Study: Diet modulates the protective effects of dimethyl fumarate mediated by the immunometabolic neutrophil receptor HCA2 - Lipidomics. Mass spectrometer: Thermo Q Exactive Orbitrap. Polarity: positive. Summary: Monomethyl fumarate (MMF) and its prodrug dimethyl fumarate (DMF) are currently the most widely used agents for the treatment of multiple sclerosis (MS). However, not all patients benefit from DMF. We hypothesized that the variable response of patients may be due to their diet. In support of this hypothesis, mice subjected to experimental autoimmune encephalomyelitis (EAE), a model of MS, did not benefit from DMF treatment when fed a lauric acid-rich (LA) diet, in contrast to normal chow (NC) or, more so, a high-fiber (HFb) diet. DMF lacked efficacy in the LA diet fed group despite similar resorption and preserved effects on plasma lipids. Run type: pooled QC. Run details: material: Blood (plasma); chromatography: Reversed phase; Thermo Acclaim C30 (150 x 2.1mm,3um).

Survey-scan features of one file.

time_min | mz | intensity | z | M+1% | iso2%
7.62 | 814.5333 | 1.7e6 | 1 | 68 | -
7.62 | 794.5091 | 1.7e6 | 1 | 46 | 23
7.62 | 1508.0615 | 1.3e6 | 1 | 90 | 61
7.62 | 1249.7370 | 1.0e6 | - | - | -
7.62 | 743.5667 | 9.8e5 | - | - | -
7.62 | 914.5086 | 9.2e5 | - | - | -
7.62 | 1486.0790 | 8.0e5 | 1 | 82 | -
7.62 | 836.4924 | 7.5e5 | - | - | -
7.62 | 824.5769 | 7.1e5 | - | - | -
7.62 | 982.4959 | 5.9e5 | 1 | 58 | -
7.62 | 756.4603 | 5.9e5 | - | - | -
7.62 | 1168.8095 | 4.3e5 | 2 | 80 | -
7.62 | 779.0333 | 3.3e5 | - | - | -
7.62 | 765.5263 | 3.1e5 | - | - | -
7.62 | 649.5164 | 2.9e5 | - | - | -
7.62 | 523.4710 | 1.9e5 | - | - | -
7.68 | 846.5207 | 7.5e6 | 1 | 47 | 13
7.68 | 1534.0776 | 2.4e6 | 1 | 97 | 84
7.68 | 803.6015 | 2.3e6 | 1 | 49 | -
7.68 | 1558.0783 | 1.6e6 | 1 | 87 | -
7.68 | 788.5190 | 1.5e6 | 1 | 61 | -
7.68 | 1517.1003 | 1.1e6 | - | - | -
7.68 | 825.5844 | 8.3e5 | - | - | -
7.68 | 980.6798 | 8.2e5 | 2 | 150 | -
7.68 | 1002.6935 | 8.0e5 | 2 | 117 | -
7.68 | 1468.0885 | 7.9e5 | - | - | -
7.68 | 597.4850 | 5.8e5 | - | - | -
7.68 | 835.6005 | 5.0e5 | - | - | -
7.68 | 815.5988 | 4.2e5 | - | - | -
7.68 | 1602.0679 | 3.4e5 | - | - | -
7.68 | 674.8063 | 3.0e5 | - | - | -
7.73 | 1584.0938 | 7.5e6 | 1 | 99 | -
7.73 | 1634.1094 | 7.2e6 | 1 | 104 | 63
7.73 | 1562.1115 | 7.0e6 | 1 | 100 | -
7.73 | 1612.1265 | 6.0e6 | 1 | 105 | 57
7.73 | 844.5216 | 2.8e6 | 1 | 53 | -
7.73 | 1206.3200 | 1.9e6 | 2 | 113 | -
7.73 | 1512.0958 | 1.9e6 | 1 | 85 | 42
7.73 | 964.5213 | 1.6e6 | 1 | 52 | -
7.73 | 1231.3314 | 1.4e6 | - | - | -
7.73 | 756.6092 | 1.3e6 | - | - | -
7.73 | 829.0485 | 1.3e6 | - | - | -
7.73 | 886.5059 | 1.2e6 | 1 | 69 | -
7.73 | 738.5036 | 1.2e6 | - | - | -
7.73 | 913.5251 | 1.2e6 | - | - | -
7.73 | 549.4869 | 1.1e6 | - | - | -
7.73 | 1232.8357 | 1.0e6 | - | - | -
7.73 | 1652.0813 | 9.6e5 | 1 | 152 | -
7.73 | 1241.3187 | 9.1e5 | - | - | -
7.73 | 1032.5099 | 9.0e5 | - | - | -
7.73 | 1181.3138 | 8.2e5 | 2 | 153 | -
7.73 | 804.0433 | 7.5e5 | - | - | -
7.73 | 910.5484 | 7.0e5 | - | - | -
7.73 | 756.6442 | 6.8e5 | - | - | -
7.73 | 1193.3126 | 6.3e5 | 2 | 98 | -
7.73 | 1216.3099 | 4.9e5 | - | - | -
7.73 | 793.0522 | 4.6e5 | - | - | -
7.78 | 1608.0934 | 2.0e6 | 1 | 90 | -
7.78 | 734.5750 | 1.7e6 | - | - | -
7.78 | 692.5217 | 1.3e6 | - | - | -
7.78 | 554.5122 | 1.3e6 | - | - | -
7.78 | 572.5237 | 9.9e5 | - | - | -
7.78 | 958.6648 | 9.5e5 | 2 | 79 | -
7.78 | 693.5252 | 9.4e5 | - | - | -
7.78 | 865.6188 | 7.0e5 | - | - | -
7.78 | 841.5503 | 5.0e5 | - | - | -
7.78 | 1215.3086 | 3.6e5 | - | - | -
7.78 | 816.0421 | 3.4e5 | - | - | -
7.78 | 762.5633 | 3.0e5 | - | - | -
7.83 | 818.5662 | 4.4e6 | 1 | 53 | 18
7.83 | 764.5567 | 2.6e6 | 1 | 58 | -
7.83 | 1709.0538 | 9.9e5 | 1 | 106 | -
7.83 | 719.4594 | 4.7e5 | - | - | -
7.88 | 719.5680 | 8.9e6 | 1 | 42 | -
7.88 | 881.5126 | 8.8e6 | 1 | 52 | -
7.88 | 859.5302 | 6.0e6 | 1 | 54 | 15
7.88 | 903.4951 | 4.3e6 | 1 | 49 | -
7.88 | 741.5514 | 1.8e6 | 1 | 48 | -
7.88 | 1740.0366 | 1.4e6 | 1 | 101 | 66
7.88 | 971.4835 | 1.4e6 | - | - | -
7.88 | 1639.0645 | 1.2e6 | 1 | 76 | -
7.88 | 1718.0584 | 9.4e5 | 1 | 137 | 68
7.88 | 1615.0659 | 9.1e5 | - | - | -
7.88 | 1661.0484 | 8.8e5 | 1 | 91 | -
7.88 | 1039.4673 | 7.1e5 | - | - | -
7.88 | 1786.0071 | 6.6e5 | - | - | -
7.88 | 740.5197 | 6.2e5 | - | - | -
7.88 | 1169.8147 | 3.1e5 | - | - | -
7.91 | 1641.0870 | 3.3e6 | 1 | 83 | 42
7.91 | 718.5367 | 3.3e6 | 1 | 41 | -
7.91 | 1663.0671 | 2.9e6 | 1 | 106 | 76
7.91 | 1686.0551 | 2.8e6 | 1 | 68 | 56
7.91 | 1685.0518 | 1.7e6 | - | - | -
7.91 | 1087.6831 | 1.4e6 | 1 | 71 | -
7.91 | 936.6531 | 8.1e5 | 2 | 100 | -
7.91 | 1244.8043 | 6.2e5 | - | - | -
7.91 | 1626.0753 | 5.6e5 | - | - | -
7.91 | 1737.0808 | 5.3e5 | - | - | -
7.91 | 1753.0420 | 4.4e5 | - | - | -
7.91 | 724.6299 | 3.7e5 | - | - | -
7.95 | 782.4934 | 6.4e6 | 1 | 47 | -
7.95 | 782.5081 | 4.7e6 | 1 | 50 | -
7.95 | 1610.1073 | 3.9e6 | 1 | 90 | -
7.95 | 1538.1124 | 3.7e6 | 1 | 95 | 43
7.95 | 1195.3285 | 3.5e6 | 2 | 130 | -
7.95 | 1560.0934 | 3.3e6 | 1 | 101 | -
7.95 | 586.4361 | 2.0e6 | 1 | 37 | -
7.95 | 782.6650 | 1.9e6 | 1 | 46 | -
7.95 | 738.5408 | 1.7e6 | 1 | 52 | -
7.95 | 1207.8328 | 1.5e6 | 2 | 99 | -
7.95 | 1182.8247 | 1.4e6 | 2 | 98 | -
7.95 | 1636.5896 | 1.0e6 | 1 | 75 | -
7.95 | 1229.3237 | 1.0e6 | - | - | -
7.95 | 715.5743 | 1.0e6 | - | - | -
7.95 | 841.6168 | 9.9e5 | 1 | 54 | -
7.95 | 1194.3227 | 9.6e5 | 2 | 129 | -
7.95 | 782.6861 | 9.4e5 | - | - | -
7.95 | 794.0567 | 7.7e5 | - | - | -
7.95 | 1678.0853 | 7.5e5 | - | - | -
7.95 | 1628.0822 | 7.0e5 | 1 | 107 | -
7.95 | 1598.6098 | 6.8e5 | - | - | -
7.95 | 1675.0683 | 6.8e5 | 1 | 81 | -
7.95 | 1216.8172 | 5.5e5 | - | - | -
7.95 | 1603.0779 | 5.5e5 | - | - | -
7.95 | 817.0505 | 5.4e5 | - | - | -
7.95 | 714.5050 | 5.1e5 | - | - | -
7.95 | 790.5713 | 5.0e5 | - | - | -
7.95 | 1699.0606 | 4.7e5 | - | - | -
7.95 | 1241.8229 | 4.7e5 | - | - | -
7.95 | 791.5746 | 4.3e5 | - | - | -
7.95 | 1219.8295 | 4.2e5 | 2 | 118 | -
7.95 | 792.0419 | 3.9e5 | - | - | -
7.95 | 954.5401 | 2.5e5 | - | - | -
7.99 | 902.5732 | 8.0e6 | 1 | 53 | 20
7.99 | 907.5290 | 4.1e6 | 1 | 39 | 20
7.99 | 820.5235 | 3.8e6 | 1 | 47 | -
7.99 | 885.5464 | 3.4e6 | 1 | 68 | 28
7.99 | 1667.1059 | 3.1e6 | 1 | 86 | 38
7.99 | 1689.0857 | 2.6e6 | 1 | 106 | 58
7.99 | 805.0513 | 2.3e6 | 1 | 28 | -
7.99 | 1711.0694 | 1.8e6 | 1 | 98 | 70
7.99 | 1654.0968 | 1.8e6 | 1 | 97 | 56
7.99 | 929.5089 | 1.8e6 | 1 | 45 | -
7.99 | 940.5226 | 1.6e6 | 1 | 50 | -
7.99 | 1638.1477 | 1.3e6 | - | - | -
7.99 | 664.5272 | 1.3e6 | 1 | 51 | -
7.99 | 889.5258 | 1.3e6 | 1 | 58 | -
7.99 | 1551.1142 | 1.2e6 | - | - | -
7.99 | 862.5065 | 1.1e6 | - | - | -
7.99 | 1008.5108 | 8.6e5 | 1 | 51 | -
7.99 | 745.4789 | 8.1e5 | 1 | 40 | -
7.99 | 1572.0999 | 7.9e5 | 1 | 148 | -
7.99 | 911.6150 | 6.0e5 | 1 | 68 | -
7.99 | 1766.0443 | 4.9e5 | - | - | -
7.99 | 1721.0660 | 4.4e5 | - | - | -
7.99 | 865.5094 | 3.2e5 | - | - | -
7.99 | 1524.1096 | 2.9e5 | - | - | -
7.99 | 1696.0727 | 2.8e5 | - | - | -
8.05 | 852.5578 | 5.8e6 | 1 | 44 | -
8.05 | 878.5665 | 5.2e6 | 1 | 56 | 18
8.05 | 790.5340 | 3.0e6 | 1 | 63 | -
8.05 | 835.5303 | 2.1e6 | 1 | 48 | 17
8.05 | 764.5217 | 1.7e6 | - | - | -
8.05 | 1617.0880 | 1.3e6 | 1 | 86 | 55
8.05 | 777.5865 | 7.3e5 | - | - | -
8.05 | 946.5555 | 5.1e5 | 1 | 61 | -
8.05 | 997.4997 | 4.5e5 | 1 | 86 | -
8.05 | 1076.5009 | 3.6e5 | - | - | -
8.11 | 857.5176 | 3.1e6 | 1 | 57 | -
8.11 | 507.4012 | 1.7e6 | - | - | -
8.11 | 879.4959 | 1.6e6 | - | - | -
8.11 | 779.6051 | 8.1e5 | - | - | -
8.11 | 914.6374 | 5.7e5 | 2 | 91 | -
8.11 | 948.4894 | 2.0e5 | - | - | -
8.16 | 1493.8832 | 1.2e6 | 1 | 87 | 36
8.16 | 256.2990 | 2.2e5 | - | - | -
8.16 | 829.6781 | 2.0e5 | - | - | -
8.21 | 601.5183 | 6.6e6 | 1 | 43 | 11
8.21 | 623.5028 | 6.1e6 | 1 | 42 | -
8.21 | 839.5525 | 2.9e6 | 1 | 48 | -
8.21 | 816.5498 | 2.5e6 | - | - | -
8.21 | 1476.8558 | 2.1e6 | 1 | 90 | 39
8.21 | 883.5309 | 1.9e6 | 1 | 66 | -
8.21 | 1498.8386 | 1.4e6 | 1 | 90 | -
8.21 | 882.5983 | 1.2e6 | 1 | 63 | 21
8.21 | 822.5259 | 1.1e6 | 1 | 42 | -
8.21 | 905.5128 | 9.6e5 | 1 | 52 | -
8.21 | 892.6264 | 4.7e5 | 2 | 111 | -
8.21 | 862.5487 | 3.8e5 | - | - | -
8.21 | 973.5005 | 3.6e5 | - | - | -
8.25 | 740.5586 | 6.1e6 | 1 | 45 | 11
8.25 | 816.5889 | 2.9e6 | 1 | 49 | -
8.25 | 794.5117 | 1.3e6 | - | - | -
8.25 | 762.5401 | 1.2e6 | - | - | -
8.25 | 756.4975 | 9.8e5 | - | - | -
8.25 | 714.5417 | 8.5e5 | - | - | -
8.25 | 923.5582 | 5.0e5 | - | - | -
8.25 | 1627.0722 | 3.7e5 | - | - | -
8.29 | 846.5218 | 5.9e6 | 1 | 46 | 14
8.29 | 759.5605 | 4.4e6 | - | - | -
